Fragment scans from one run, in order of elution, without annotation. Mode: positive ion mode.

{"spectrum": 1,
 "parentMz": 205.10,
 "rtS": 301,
 "data": [[146.0619, 100.0], [188.0704, 63.6], [149.0268, 34.2], [123.0845, 31.0], [144.0884, 28.8], [143.0652, 28.7], [151.0833, 19.7], [118.0658, 19.5], [105.0714, 12.3], [132.0686, 9.2], [132.0816, 9.2], [115.0473, 8.6], [91.0529, 7.6], [142.0690, 4.8], [55.9331, 3.0]]}

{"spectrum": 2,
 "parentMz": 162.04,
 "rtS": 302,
 "data": [[73.0283, 100.0], [102.9408, 24.0], [116.0732, 22.6], [116.0648, 15.5], [70.0643, 12.5], [57.9364, 11.3], [82.0170, 6.7], [126.9682, 5.0], [120.9507, 4.9], [105.0323, 4.5], [99.9699, 4.4], [144.0688, 3.5], [98.9665, 2.9], [89.9384, 2.8]]}

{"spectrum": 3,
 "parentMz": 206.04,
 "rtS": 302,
 "data": [[176.0701, 100.0]]}

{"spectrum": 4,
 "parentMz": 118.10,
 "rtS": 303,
 "data": [[72.9374, 100.0], [58.0648, 78.6], [71.9286, 32.1], [89.9379, 26.5], [55.9340, 23.4], [59.0737, 22.0], [58.9518, 6.4], [56.9451, 3.9], [76.9267, 3.4], [76.9350, 3.4], [56.9383, 2.9]]}

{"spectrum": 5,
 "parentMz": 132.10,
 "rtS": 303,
 "data": [[90.9021, 100.0], [72.9343, 44.5], [55.9330, 17.8], [73.9370, 17.4], [71.9277, 16.1], [90.9370, 14.8], [89.9382, 12.5], [113.9497, 11.1], [105.0294, 8.2], [62.9295, 7.3], [56.9319, 4.3], [77.0391, 4.0], [103.9540, 3.5], [90.9755, 3.3], [51.0216, 3.3], [86.0990, 3.2]]}

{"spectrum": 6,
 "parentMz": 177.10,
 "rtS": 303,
 "data": [[55.9336, 100.0], [72.9363, 98.4], [117.9301, 46.6], [71.9294, 43.7], [96.9617, 43.2], [94.8993, 35.6], [124.9684, 32.7], [158.9597, 32.3], [117.9408, 32.1], [135.9270, 29.8], [131.0947, 25.1], [117.0398, 23.7], [56.9411, 20.7], [89.0398, 17.2], [121.0664, 16.1], [93.0709, 14.1], [89.9411, 13.9], [145.0200, 13.2]]}

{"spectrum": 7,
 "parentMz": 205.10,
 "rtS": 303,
 "data": [[188.0697, 100.0], [146.0609, 88.1], [115.0578, 60.8], [151.0781, 49.8], [72.9356, 48.4], [118.0626, 39.6], [142.0665, 38.6], [205.0996, 34.8], [132.0889, 27.9], [117.0566, 26.3], [91.0537, 23.2], [100.9322, 16.3], [79.0530, 14.4], [59.0564, 12.5]]}

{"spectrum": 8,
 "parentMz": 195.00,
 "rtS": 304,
 "data": [[177.0915, 100.0], [149.0760, 44.2], [136.0472, 39.0], [121.0726, 24.5], [77.0371, 22.0], [89.0398, 21.0], [81.0324, 15.0], [153.9981, 13.8], [91.0529, 10.6], [117.0658, 6.0]]}

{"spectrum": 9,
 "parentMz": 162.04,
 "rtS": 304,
 "data": [[73.0287, 100.0], [116.0721, 30.9], [70.0666, 14.0], [144.0733, 6.4], [143.9527, 4.8], [116.0584, 4.3], [57.9350, 4.1], [103.0404, 2.7], [99.9687, 2.7]]}

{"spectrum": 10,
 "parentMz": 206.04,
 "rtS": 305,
 "data": [[55.9341, 100.0], [189.0820, 30.6]]}

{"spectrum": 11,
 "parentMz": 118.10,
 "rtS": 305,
 "data": [[72.9370, 100.0], [58.0646, 71.6], [55.9348, 35.8], [71.9278, 22.5], [59.0734, 22.3], [89.9394, 16.9], [76.9244, 6.0], [59.9301, 5.3], [72.0792, 4.8], [57.9347, 3.5], [100.9427, 3.4], [76.9356, 3.0]]}

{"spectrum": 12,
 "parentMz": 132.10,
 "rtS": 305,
 "data": [[90.9022, 100.0], [72.9367, 30.7], [55.9332, 18.6], [73.9363, 13.4], [71.9291, 12.5], [77.0377, 11.3], [62.9274, 10.8], [89.9371, 6.3], [117.0558, 3.6], [89.9457, 3.1], [104.0522, 2.5], [56.9356, 2.5], [90.9377, 2.4]]}

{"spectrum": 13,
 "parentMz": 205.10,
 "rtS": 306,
 "data": [[143.0752, 100.0], [146.0600, 93.6], [188.0708, 90.0], [118.0633, 70.7], [127.0575, 62.8], [205.1034, 39.9], [123.0781, 34.4], [128.0522, 28.0], [132.0779, 24.9], [149.0213, 22.7], [117.0611, 20.1], [171.9550, 16.2], [144.0822, 14.9], [89.9404, 5.9]]}

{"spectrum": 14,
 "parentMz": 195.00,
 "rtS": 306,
 "data": [[151.0640, 100.0], [149.0686, 99.3], [151.0701, 60.0], [149.0842, 39.7], [136.0479, 38.0], [55.9352, 36.5]]}

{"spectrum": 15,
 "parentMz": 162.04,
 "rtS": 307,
 "data": [[73.0274, 100.0], [116.0705, 37.4], [70.0642, 16.8], [55.9315, 6.7], [91.0536, 5.1], [102.9388, 3.6], [82.0144, 3.3]]}

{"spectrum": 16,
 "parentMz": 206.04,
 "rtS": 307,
 "data": [[55.9331, 100.0]]}

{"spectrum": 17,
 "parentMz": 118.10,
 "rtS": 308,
 "data": [[72.9373, 100.0], [58.0648, 71.5], [71.9293, 26.5], [59.0728, 24.9], [55.9324, 23.4], [89.9402, 19.6], [76.9287, 15.7], [72.0781, 2.2]]}

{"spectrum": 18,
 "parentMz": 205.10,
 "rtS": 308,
 "data": [[205.0994, 100.0], [130.9243, 85.6], [115.0503, 80.2], [188.0826, 68.4], [143.0778, 59.7], [146.8967, 48.4], [188.0687, 47.9], [142.0598, 47.6], [140.9935, 47.4], [118.0624, 44.4], [91.0523, 28.6], [56.9634, 15.1], [91.0597, 9.5]]}

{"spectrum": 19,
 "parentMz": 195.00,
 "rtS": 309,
 "data": [[149.0709, 100.0], [131.0794, 78.1], [163.0773, 69.7], [95.0490, 66.5], [93.0736, 65.8], [136.0365, 63.7], [121.0835, 60.1], [67.0530, 55.9], [149.0904, 50.0], [117.0689, 44.3], [91.0577, 39.1], [149.0813, 33.3], [55.9363, 30.6], [107.0520, 28.2]]}

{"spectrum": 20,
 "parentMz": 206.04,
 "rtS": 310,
 "data": [[117.0736, 100.0], [55.9358, 46.1]]}

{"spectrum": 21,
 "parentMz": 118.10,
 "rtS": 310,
 "data": [[72.9371, 100.0], [58.0650, 92.5], [71.9284, 42.7], [55.9341, 40.3], [89.9410, 31.7], [59.0724, 25.6], [76.9334, 17.9], [100.9416, 8.1], [59.9294, 6.8], [56.9414, 6.1], [58.9560, 3.1], [56.9699, 2.0]]}

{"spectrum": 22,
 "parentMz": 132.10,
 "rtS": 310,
 "data": [[90.9033, 100.0], [72.9352, 31.4], [113.9589, 14.0], [73.9390, 12.6], [55.9342, 11.4], [62.9306, 11.0], [71.9280, 9.7], [103.9544, 7.9], [90.9386, 7.0], [56.9358, 6.9], [77.0425, 6.4], [89.9354, 6.1], [62.9266, 5.9], [101.9446, 3.7], [104.0492, 2.8], [51.0217, 2.6]]}

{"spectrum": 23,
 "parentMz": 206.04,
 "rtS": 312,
 "data": [[164.9029, 100.0]]}

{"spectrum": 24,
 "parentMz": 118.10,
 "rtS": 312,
 "data": [[58.0652, 100.0], [72.9363, 99.6], [71.9287, 42.2], [55.9341, 37.2], [59.0714, 22.7], [89.9388, 19.3], [76.9288, 15.0], [56.9442, 5.0], [59.9305, 4.6]]}

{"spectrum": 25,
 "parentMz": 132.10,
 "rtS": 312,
 "data": [[90.9019, 100.0], [72.9339, 32.5], [55.9334, 22.5], [73.9366, 12.8], [62.9290, 12.0], [77.0377, 10.8], [71.9286, 7.4], [113.9608, 6.8], [113.9562, 4.4], [90.9383, 3.9], [89.9414, 3.9], [90.0516, 2.6], [62.9369, 2.2]]}

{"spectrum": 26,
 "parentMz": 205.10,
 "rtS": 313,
 "data": [[118.0666, 100.0], [115.0532, 86.3], [146.0611, 85.8], [188.0694, 57.6], [163.9662, 26.9], [57.9316, 21.3], [144.0790, 16.8]]}

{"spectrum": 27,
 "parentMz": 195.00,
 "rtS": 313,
 "data": [[163.0700, 100.0], [108.0503, 81.4], [93.0681, 75.6], [149.0667, 71.7], [121.0843, 64.6], [67.0518, 32.1], [149.0783, 23.9], [79.0498, 17.4]]}

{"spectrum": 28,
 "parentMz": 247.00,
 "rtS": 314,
 "data": [[172.8569, 100.0], [228.9132, 57.5], [188.1004, 52.2], [171.9682, 49.9], [145.0158, 45.8], [98.9728, 28.4]]}

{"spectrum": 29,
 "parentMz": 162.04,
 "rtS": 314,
 "data": [[73.0280, 100.0], [116.0683, 26.3], [98.9594, 13.1], [82.0166, 7.9], [70.0611, 6.1], [102.9366, 4.4]]}

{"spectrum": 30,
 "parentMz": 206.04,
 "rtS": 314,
 "data": [[55.9336, 100.0], [93.0674, 64.5]]}

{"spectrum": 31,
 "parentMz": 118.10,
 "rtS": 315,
 "data": [[72.9373, 100.0], [58.0641, 67.1], [71.9287, 43.0], [55.9346, 28.4], [89.9399, 22.2], [76.9289, 18.9], [59.0731, 17.8], [56.9418, 8.8], [59.9285, 7.6], [57.9321, 5.2], [56.0489, 3.9], [91.0563, 3.3], [99.9758, 2.3]]}

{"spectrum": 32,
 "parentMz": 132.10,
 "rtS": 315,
 "data": [[90.9021, 100.0], [72.9352, 36.3], [55.9337, 18.2], [73.9371, 14.4], [62.9270, 12.8], [113.9624, 12.2], [89.9389, 5.4], [71.9282, 5.3], [86.0979, 5.3], [103.9595, 4.2], [62.9826, 3.3], [104.0480, 3.2]]}

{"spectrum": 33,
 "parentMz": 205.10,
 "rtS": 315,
 "data": [[146.0575, 100.0], [149.0263, 77.4], [118.0643, 68.8], [163.9689, 45.1], [137.0591, 33.0], [123.0766, 31.2], [160.9008, 26.8], [115.0525, 22.7], [100.9314, 21.2], [127.0592, 15.9], [143.0718, 8.4], [130.9170, 8.1]]}

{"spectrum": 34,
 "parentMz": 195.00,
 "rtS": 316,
 "data": [[163.0683, 100.0], [149.0747, 95.6], [136.0464, 91.4], [91.0529, 74.7], [133.9194, 45.3], [95.0490, 38.2], [135.9205, 22.8], [80.0570, 17.5]]}

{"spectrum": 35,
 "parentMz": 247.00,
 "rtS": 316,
 "data": [[172.8574, 100.0], [229.0842, 52.3], [205.9169, 49.6], [202.8757, 19.7], [201.0874, 9.8], [184.1001, 9.4]]}

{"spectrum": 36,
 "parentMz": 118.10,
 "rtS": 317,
 "data": [[72.9368, 100.0], [58.0638, 68.5], [71.9289, 38.9], [55.9345, 23.4], [89.9407, 22.7], [59.0727, 17.0], [76.9296, 13.2], [58.9439, 12.8], [57.9363, 4.2], [59.0791, 3.8], [56.9400, 3.7], [59.9291, 2.9]]}

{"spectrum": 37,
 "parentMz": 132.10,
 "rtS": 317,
 "data": [[90.9024, 100.0], [73.9366, 18.1], [72.9373, 17.1], [113.9602, 14.2], [55.9323, 11.9], [71.9301, 9.5], [72.9297, 9.1], [56.9329, 8.0], [103.9549, 6.2], [62.9288, 5.7], [86.0952, 5.6], [89.9408, 3.8], [90.0490, 2.9], [84.9308, 2.8]]}

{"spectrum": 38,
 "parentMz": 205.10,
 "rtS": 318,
 "data": [[124.0824, 100.0], [188.0703, 81.1], [146.0645, 62.9], [158.9650, 37.3], [170.0942, 28.9], [100.9344, 22.3], [67.0551, 21.2], [84.9542, 20.4], [77.0398, 19.5], [170.0817, 19.3], [169.0965, 19.2], [149.0241, 18.0], [152.0751, 13.7], [118.0653, 8.0], [84.9614, 6.8], [81.0693, 6.7], [55.9373, 5.5]]}

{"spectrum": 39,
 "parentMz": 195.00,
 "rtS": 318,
 "data": [[149.0691, 100.0], [177.0877, 81.7], [57.0732, 69.6], [55.9326, 15.3], [91.0537, 9.8]]}

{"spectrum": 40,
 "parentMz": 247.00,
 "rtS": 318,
 "data": [[187.0965, 100.0], [169.0810, 78.3], [247.0017, 56.7], [151.0712, 55.5], [187.1055, 37.0], [228.8956, 36.4], [138.9545, 28.4], [123.0783, 26.7], [189.0183, 24.8], [84.9581, 5.5], [55.9352, 4.5]]}

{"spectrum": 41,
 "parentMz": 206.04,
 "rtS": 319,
 "data": [[181.0513, 100.0], [123.0794, 43.4], [135.0162, 25.5], [169.0881, 23.6], [95.0863, 22.6], [79.0542, 13.8], [151.0733, 11.8], [67.0536, 11.0], [110.9721, 10.8], [105.0718, 10.5], [163.0444, 9.8], [81.0707, 9.3], [135.0433, 8.9], [93.0710, 7.4], [161.0239, 7.3], [189.0214, 7.0], [187.0047, 7.0], [144.9962, 6.9]]}

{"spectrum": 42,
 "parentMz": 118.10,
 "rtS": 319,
 "data": [[72.9370, 100.0], [58.0648, 59.2], [71.9274, 39.7], [55.9335, 37.0], [89.9410, 21.1], [59.0747, 15.6], [76.9316, 7.8], [59.9295, 6.9], [58.9544, 5.7], [89.9331, 5.6], [57.9354, 3.4], [67.0543, 2.4]]}

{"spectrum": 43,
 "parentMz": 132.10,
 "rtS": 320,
 "data": [[90.9028, 100.0], [72.9358, 61.8], [55.9341, 26.4], [71.9306, 20.0], [113.9616, 15.0], [73.9362, 14.1], [90.9408, 12.1], [62.9293, 9.1], [103.9481, 7.2], [89.9423, 6.0], [102.9565, 5.7], [86.0932, 2.6], [77.0405, 2.5]]}

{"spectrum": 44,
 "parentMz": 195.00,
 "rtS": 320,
 "data": [[77.0380, 100.0], [109.9892, 39.8], [91.0517, 24.2], [79.0619, 22.5]]}

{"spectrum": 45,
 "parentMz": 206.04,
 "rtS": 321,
 "data": [[181.0558, 100.0], [81.0694, 51.3], [79.0533, 39.8], [169.0817, 39.7], [123.0813, 36.1], [181.0465, 32.9], [95.0828, 31.8], [73.0315, 26.1], [163.0388, 23.4], [199.0767, 17.2], [161.0239, 15.5], [132.0401, 14.0], [131.9291, 9.4], [151.0686, 5.0], [135.0448, 4.7]]}

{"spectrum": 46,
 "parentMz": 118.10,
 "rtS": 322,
 "data": [[72.9377, 100.0], [58.0644, 65.2], [71.9302, 37.1], [55.9341, 31.2], [89.9389, 30.9], [59.0732, 10.5], [59.9307, 2.0]]}

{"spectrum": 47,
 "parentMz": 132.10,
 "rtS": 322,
 "data": [[90.9020, 100.0], [72.9376, 48.0], [62.9282, 21.5], [55.9330, 19.5], [71.9296, 13.7], [90.9415, 12.6], [73.9379, 12.5], [113.9598, 10.4], [89.9346, 3.8], [103.9616, 3.5], [89.9448, 2.7], [56.9341, 2.6]]}

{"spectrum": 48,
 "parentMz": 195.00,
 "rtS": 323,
 "data": [[149.0779, 100.0], [167.0815, 72.2], [121.0680, 41.0], [152.0669, 36.7], [136.0488, 8.7], [135.0415, 8.7]]}

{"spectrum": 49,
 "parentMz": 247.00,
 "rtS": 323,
 "data": [[229.0798, 100.0], [247.0008, 62.3], [67.0536, 32.5], [115.0760, 28.4], [201.1213, 18.7], [127.9989, 15.0]]}

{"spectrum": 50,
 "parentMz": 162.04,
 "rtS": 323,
 "data": [[73.0283, 100.0], [116.0697, 29.4], [70.0660, 15.4], [133.9488, 7.4], [120.9570, 5.3], [84.9594, 4.4]]}

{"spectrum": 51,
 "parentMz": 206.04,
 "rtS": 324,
 "data": [[112.0407, 100.0], [55.0535, 70.1], [188.1034, 64.8], [146.9079, 57.3], [83.0512, 43.0]]}

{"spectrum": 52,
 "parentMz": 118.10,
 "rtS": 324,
 "data": [[72.9368, 100.0], [58.0641, 97.8], [89.9397, 38.8], [71.9287, 35.7], [55.9337, 32.9], [76.9329, 23.4], [59.0721, 22.9], [56.9427, 9.4], [59.9302, 7.3], [100.9273, 4.7], [55.0504, 4.6], [58.9480, 2.4]]}

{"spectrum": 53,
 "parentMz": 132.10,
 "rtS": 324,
 "data": [[90.9022, 100.0], [72.9367, 31.6], [113.9577, 18.9], [55.9338, 17.6], [62.9276, 10.4], [73.9374, 7.8], [71.9302, 7.7], [90.9370, 7.6], [89.9378, 3.2], [86.1029, 3.2], [90.0576, 2.2]]}

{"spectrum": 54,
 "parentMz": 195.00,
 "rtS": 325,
 "data": [[135.0462, 100.0], [149.0628, 70.1], [148.9301, 70.0], [56.9708, 57.8], [165.0888, 24.6]]}

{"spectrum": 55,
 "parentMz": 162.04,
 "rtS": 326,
 "data": [[73.0277, 100.0], [116.0692, 36.3], [70.0646, 17.9], [138.9645, 8.1], [58.9421, 7.9], [102.9450, 7.8], [116.0804, 5.5], [88.0788, 4.8], [84.9633, 4.7], [98.9595, 3.4]]}

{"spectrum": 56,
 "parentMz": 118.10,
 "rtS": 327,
 "data": [[72.9359, 100.0], [58.0648, 76.4], [71.9286, 34.8], [55.9341, 24.1], [89.9389, 23.8], [59.0727, 21.2], [76.9309, 13.0], [58.9547, 6.4], [91.0516, 4.5], [57.9361, 4.5], [72.0864, 4.0], [56.9442, 3.5]]}

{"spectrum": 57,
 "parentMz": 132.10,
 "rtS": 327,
 "data": [[90.9041, 100.0], [72.9369, 36.7], [55.9336, 15.8], [73.9374, 15.6], [62.9306, 10.2], [86.0975, 9.3], [89.9357, 9.2], [71.9278, 8.2], [113.9621, 3.4], [103.9544, 3.2], [89.9420, 2.0]]}

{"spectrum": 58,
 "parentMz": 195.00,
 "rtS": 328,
 "data": [[149.0775, 100.0], [177.0568, 87.2], [91.0503, 62.5], [177.0897, 21.8], [69.0716, 13.6]]}

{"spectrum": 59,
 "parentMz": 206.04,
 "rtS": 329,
 "data": [[160.1113, 100.0], [188.0987, 74.0], [144.0813, 37.0], [101.0571, 31.0], [73.0291, 13.2], [72.9363, 13.2], [55.9326, 11.5]]}

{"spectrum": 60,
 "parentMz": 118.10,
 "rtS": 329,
 "data": [[72.9365, 100.0], [58.0649, 81.2], [71.9294, 31.2], [89.9395, 28.4], [55.9330, 27.1], [76.9306, 18.5], [59.0726, 17.2], [59.9280, 2.9], [57.0589, 2.8]]}

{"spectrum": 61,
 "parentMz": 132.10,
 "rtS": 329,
 "data": [[90.9032, 100.0], [72.9375, 26.7], [62.9276, 16.6], [55.9343, 16.1], [73.9368, 16.0], [113.9532, 12.8], [90.9399, 8.7], [89.9425, 8.1], [71.9281, 7.7], [62.9819, 3.6], [56.9656, 3.4], [86.0942, 3.2]]}

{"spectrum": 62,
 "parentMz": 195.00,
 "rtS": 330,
 "data": [[149.0745, 100.0], [163.0732, 27.6], [107.0495, 22.4], [135.0465, 18.8], [72.9357, 13.9], [163.0332, 6.9], [108.0467, 5.6]]}

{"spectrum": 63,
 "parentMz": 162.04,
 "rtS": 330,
 "data": [[73.0271, 100.0], [116.0698, 71.4], [102.9459, 21.5], [70.0636, 13.5], [84.9517, 11.2], [91.0544, 9.6], [91.0598, 7.7], [89.0373, 7.6], [57.9317, 6.1], [116.0458, 4.3], [65.0400, 3.3], [144.0564, 2.4], [103.0370, 2.0]]}

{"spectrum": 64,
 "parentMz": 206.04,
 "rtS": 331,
 "data": [[160.1145, 100.0], [160.0981, 28.6], [73.0310, 19.3]]}

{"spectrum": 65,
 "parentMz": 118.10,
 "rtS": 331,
 "data": [[72.9368, 100.0], [58.0648, 87.7], [71.9299, 46.2], [55.9342, 45.7], [89.9383, 38.5], [59.0720, 29.2], [59.9301, 9.0], [100.9416, 8.7], [76.9320, 6.3], [57.9336, 6.1], [58.9526, 5.6], [56.9384, 3.3], [56.0484, 3.2], [76.9241, 2.5]]}

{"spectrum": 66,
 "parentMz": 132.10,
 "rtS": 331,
 "data": [[90.9020, 100.0], [72.9345, 37.5], [73.9374, 29.4], [55.9334, 22.7], [71.9300, 16.7], [62.9279, 13.3], [90.9412, 6.4], [56.9337, 5.0], [89.9373, 4.6], [103.9503, 3.7], [77.0362, 3.2], [113.9554, 2.6]]}

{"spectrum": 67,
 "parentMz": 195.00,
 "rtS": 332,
 "data": [[105.0679, 100.0], [177.0729, 64.9], [167.0645, 63.0]]}

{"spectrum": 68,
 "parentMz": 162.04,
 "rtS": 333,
 "data": [[73.0280, 100.0], [116.0691, 27.6], [70.0632, 5.9], [58.9458, 5.3], [85.0250, 2.6]]}

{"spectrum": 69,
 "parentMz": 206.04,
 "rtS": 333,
 "data": [[160.1107, 100.0], [188.1177, 25.8], [91.0596, 22.4], [160.0995, 17.9], [118.0589, 15.3], [118.0697, 15.3], [65.0371, 15.2], [56.9628, 10.7], [72.9337, 8.0], [56.9441, 7.1]]}

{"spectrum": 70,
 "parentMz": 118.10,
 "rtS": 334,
 "data": [[72.9366, 100.0], [58.0645, 75.7], [55.9339, 35.5], [71.9277, 35.4], [59.0708, 20.1], [89.9406, 18.8], [76.9306, 13.1], [56.9409, 4.3], [59.9295, 3.6], [89.9029, 3.3], [74.0573, 3.0]]}

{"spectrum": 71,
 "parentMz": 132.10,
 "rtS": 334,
 "data": [[90.9019, 100.0], [72.9361, 69.6], [113.9596, 26.1], [73.9405, 25.9], [71.9300, 24.0], [89.9415, 14.9], [55.9337, 13.9], [62.9291, 13.1], [90.9357, 7.8], [114.9609, 2.9], [86.0956, 2.5], [80.9911, 2.5]]}

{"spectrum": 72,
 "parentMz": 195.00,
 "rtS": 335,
 "data": [[92.0569, 100.0], [163.0750, 33.8], [149.0747, 19.4], [107.0846, 16.4], [76.0385, 13.8], [91.0502, 10.1], [77.0366, 9.3], [66.0448, 4.3]]}

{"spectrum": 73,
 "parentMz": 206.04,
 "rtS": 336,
 "data": [[84.0543, 100.0], [101.0604, 92.1], [160.1072, 71.8], [102.0633, 70.5], [188.0986, 47.9], [55.0535, 38.8], [83.0503, 35.8], [147.0191, 31.7], [130.0580, 29.9], [112.0444, 27.7], [60.0520, 27.1], [73.0281, 22.4], [164.9002, 11.2], [56.0596, 9.8], [112.0526, 9.2], [89.9431, 8.3]]}

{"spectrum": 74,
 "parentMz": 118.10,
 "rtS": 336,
 "data": [[72.9353, 100.0], [58.0645, 81.0], [55.9330, 40.2], [71.9282, 39.1], [59.0716, 22.9], [89.9380, 20.0], [76.9273, 9.5], [59.9294, 5.9], [100.9436, 5.1], [63.0238, 4.0], [58.9539, 2.9]]}

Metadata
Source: Mus musculus
Instrument: ABI Sciex 5600 TripleTOF
Sample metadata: genotype: wild type; treatment: PCB126; material: serum; chromatography: Reversed phase; ACQUITY UPLC BEH C18 (100 x 2.1mm,1.7um)
Dataset: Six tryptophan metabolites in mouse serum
